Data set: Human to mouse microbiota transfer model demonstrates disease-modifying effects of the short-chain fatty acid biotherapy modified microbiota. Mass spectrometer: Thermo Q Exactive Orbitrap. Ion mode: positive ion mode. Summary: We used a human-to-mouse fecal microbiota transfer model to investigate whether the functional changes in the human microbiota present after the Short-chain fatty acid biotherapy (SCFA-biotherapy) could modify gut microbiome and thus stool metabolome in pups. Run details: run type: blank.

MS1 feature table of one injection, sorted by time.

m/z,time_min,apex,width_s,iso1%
340.3163,14.63,1.7e5,31,-
212.1233,14.63,1.7e5,28,-
474.8056,14.63,9.7e4,23,-
187.0707,14.64,1.8e5,23,-
134.0815,14.64,1.3e5,92,-
100.0245,14.64,1.1e5,22,-
339.2649,14.64,1.1e5,45,-
679.5726,14.64,1.0e5,112,-
131.0954,14.64,9.3e4,19,-
260.9124,14.66,1.0e5,59,-
167.0926,14.66,9.2e4,19,-
151.0970,14.68,1.5e5,50,-
165.1028,14.68,1.2e5,6,-
166.0650,14.68,8.8e4,35,-
184.0611,14.68,8.5e4,49,-
266.1240,14.69,3.4e5,114,-
452.3576,14.69,1.3e5,70,-
203.0534,14.69,1.0e5,27,-
365.2069,14.69,1.0e5,21,-
235.9130,14.69,9.1e4,28,-
187.1449,14.69,8.9e4,36,-
290.2101,14.69,8.9e4,9,-
102.0341,14.71,2.7e5,5,-
135.0801,14.71,1.9e5,12,-
238.1551,14.71,1.3e5,13,-
130.1343,14.71,1.1e5,27,-
227.1994,14.71,1.0e5,11,-
362.2418,14.71,9.4e4,19,-
375.1562,14.71,8.9e4,8,-
166.1079,14.72,8.8e4,50,-
398.3248,14.74,9.1e4,7,-
498.3421,14.74,8.7e4,4,-
472.3783,14.75,1.3e5,151,-
130.9331,14.75,1.2e5,16,-
383.9300,14.75,9.6e4,10,-
165.0961,14.75,9.4e4,4,-
174.1130,14.75,9.4e4,36,-
277.9663,14.77,1.3e5,16,-
255.1134,14.77,1.3e5,173,-
343.9381,14.77,1.2e5,9,-
220.9202,14.77,9.1e4,32,-
307.2135,14.77,8.2e4,10,-
93.0589,14.79,1.4e5,16,-
221.1179,14.79,9.5e4,57,-
373.2587,14.79,9.0e4,23,-
509.2773,14.79,8.5e4,18,-
185.1290,14.79,8.4e4,35,-
234.0966,14.79,8.3e4,23,-
224.1147,14.80,3.3e5,84,-
220.1338,14.80,1.4e5,150,-
132.0659,14.80,1.3e5,167,-
178.0191,14.80,1.3e5,19,-
226.1192,14.80,9.6e4,39,-
93.0652,14.82,1.3e5,12,-
250.1893,14.82,1.1e5,32,-
94.0557,14.82,9.9e4,8,-
242.1253,14.82,9.6e4,13,-
268.1912,14.82,8.6e4,15,-
138.0263,14.82,8.5e4,10,-
302.5657,14.83,1.6e5,18,-
94.0522,14.83,9.9e4,10,-
237.9741,14.83,9.1e4,8,-
227.1391,14.83,9.1e4,7,-
174.1354,14.85,3.7e5,55,-
153.0714,14.85,2.0e5,13,-
156.1024,14.85,1.6e5,8,-
176.0567,14.85,1.4e5,15,-
453.4102,14.85,1.4e5,7,-
227.1994,14.85,1.0e5,7,-
209.0864,14.86,1.8e5,45,-
342.2667,14.86,1.7e5,5,-
220.0207,14.86,1.5e5,14,-
142.1229,14.86,9.7e4,167,-
304.0715,14.86,9.5e4,9,-
86.0602,14.86,8.3e4,9,-
260.0128,14.88,1.1e5,18,-
198.0388,14.90,2.0e5,17,-
210.1128,14.90,9.9e4,9,-
325.9845,14.90,8.5e4,5,-
101.9844,14.90,8.5e4,19,-
325.0502,14.91,1.7e5,39,-
117.0661,14.91,1.2e5,59,-
210.1496,14.91,1.1e5,69,-
173.0814,14.91,8.7e4,8,-
148.0608,14.91,8.6e4,47,-
212.1387,14.93,1.2e5,5,-
149.1178,14.93,1.0e5,8,-
418.8507,14.93,8.7e4,16,-
225.1465,14.94,1.6e5,12,-
212.1291,14.96,2.9e5,7,-
340.3275,14.96,2.1e5,5,51
122.5474,14.96,1.4e5,7,-
236.8969,14.96,1.3e5,35,-
153.0781,14.96,1.1e5,27,-
105.9539,14.96,1.1e5,54,-
158.1180,14.96,8.5e4,16,-
170.0816,14.97,1.4e5,9,-
302.8694,14.99,1.2e5,69,-
546.7959,14.99,8.8e4,10,-
143.0487,14.99,8.6e4,10,-
143.0112,14.99,8.3e4,27,-
356.8570,15.00,1.2e5,41,-
413.7918,15.00,1.1e5,23,-
350.8394,15.00,8.4e4,12,-
172.1089,15.02,2.7e5,95,-
100.1120,15.02,1.7e5,4,-
118.0502,15.02,8.6e4,12,-
332.2586,15.02,8.2e4,13,-
156.0920,15.04,2.5e5,14,-
134.0573,15.04,2.4e5,14,-
195.1611,15.04,2.1e5,121,-
138.0683,15.04,1.2e5,13,-
272.0964,15.04,1.0e5,10,-
136.0463,15.04,9.8e4,10,-
238.1917,15.04,8.7e4,10,-
453.2398,15.04,8.7e4,11,-
340.3032,15.05,2.6e5,90,-
177.0909,15.05,2.3e5,17,-
450.7893,15.05,1.0e5,15,-
172.1701,15.05,8.7e4,27,-
149.0710,15.05,8.4e4,16,-
135.0668,15.07,2.7e5,15,-
107.0786,15.07,2.2e5,14,-
213.1784,15.07,2.2e5,8,-
168.1136,15.07,1.2e5,15,-
151.0775,15.07,1.2e5,12,-
106.0865,15.07,1.1e5,6,-
307.2134,15.07,9.3e4,36,-
474.8051,15.07,8.5e4,20,-
340.3155,15.08,1.6e5,12,-
212.1230,15.08,1.5e5,14,-
152.0869,15.08,9.7e4,17,-
294.2070,15.08,9.7e4,21,-
153.0972,15.08,9.6e4,8,-
221.1287,15.08,8.6e4,44,-
173.0813,15.08,8.4e4,11,-
147.0768,15.08,8.3e4,14,-
310.0756,15.10,2.6e5,45,-
146.0927,15.10,2.0e5,26,-
136.0750,15.10,1.6e5,8,-
183.0659,15.10,1.6e5,8,-
180.1029,15.10,1.1e5,43,-
128.9476,15.10,9.7e4,8,-
357.2834,15.10,9.5e4,11,-
562.7661,15.11,9.5e4,7,-
209.1655,15.13,1.7e5,83,-
456.8044,15.13,1.2e5,44,-
144.9223,15.13,9.0e4,5,-
171.1020,15.13,8.8e4,51,-
129.9573,15.13,8.7e4,11,-
122.5475,15.15,1.3e5,7,-
114.1028,15.15,1.0e5,45,-
262.1443,15.15,9.9e4,84,-
143.0112,15.15,8.6e4,8,-
340.1916,15.16,1.8e5,12,-
340.2944,15.16,1.8e5,11,-
212.0631,15.16,1.8e5,5,-
154.0673,15.16,1.7e5,5,-
154.1109,15.16,1.6e5,4,-
148.0396,15.16,1.2e5,16,-
542.8578,15.16,9.7e4,17,-
173.1291,15.16,9.0e4,37,-
184.0740,15.18,2.3e5,49,-
345.1453,15.18,2.2e5,126,33
225.0604,15.18,1.8e5,20,-
268.1170,15.19,2.7e5,108,-
227.1993,15.19,1.1e5,92,-
244.9940,15.19,1.0e5,18,-
396.8742,15.19,1.0e5,27,-
155.9822,15.19,9.1e4,10,-
509.2779,15.19,9.0e4,16,-
198.9937,15.21,1.3e5,14,-
92.0465,15.21,1.1e5,15,-
472.3781,15.21,1.1e5,31,-
318.8436,15.21,8.9e4,24,-
183.0198,15.22,2.4e5,20,-
149.1177,15.22,1.2e5,20,-
200.2016,15.24,2.3e5,386,-
290.8848,15.24,2.2e5,49,-
340.2044,15.24,1.5e5,16,-
212.0683,15.24,1.5e5,19,-
130.9332,15.24,9.6e4,45,-
373.2584,15.24,9.3e4,6,-
390.8309,15.26,1.8e5,39,-
462.3505,15.26,1.6e5,8,56
398.3252,15.26,1.1e5,25,-
220.9755,15.26,1.1e5,12,-
702.4963,15.26,1.1e5,34,-
212.1759,15.26,8.4e4,8,-
238.1088,15.27,1.5e5,48,-
205.0017,15.27,1.4e5,18,-
312.8926,15.27,1.3e5,40,-
161.0915,15.27,1.3e5,16,-
682.5205,15.27,1.1e5,8,-
203.1073,15.27,1.1e5,78,-
313.1762,15.27,1.0e5,44,-
101.9844,15.27,9.1e4,9,-
212.0572,15.29,1.8e5,19,-
102.0340,15.29,1.8e5,6,-
340.1813,15.29,1.5e5,19,-
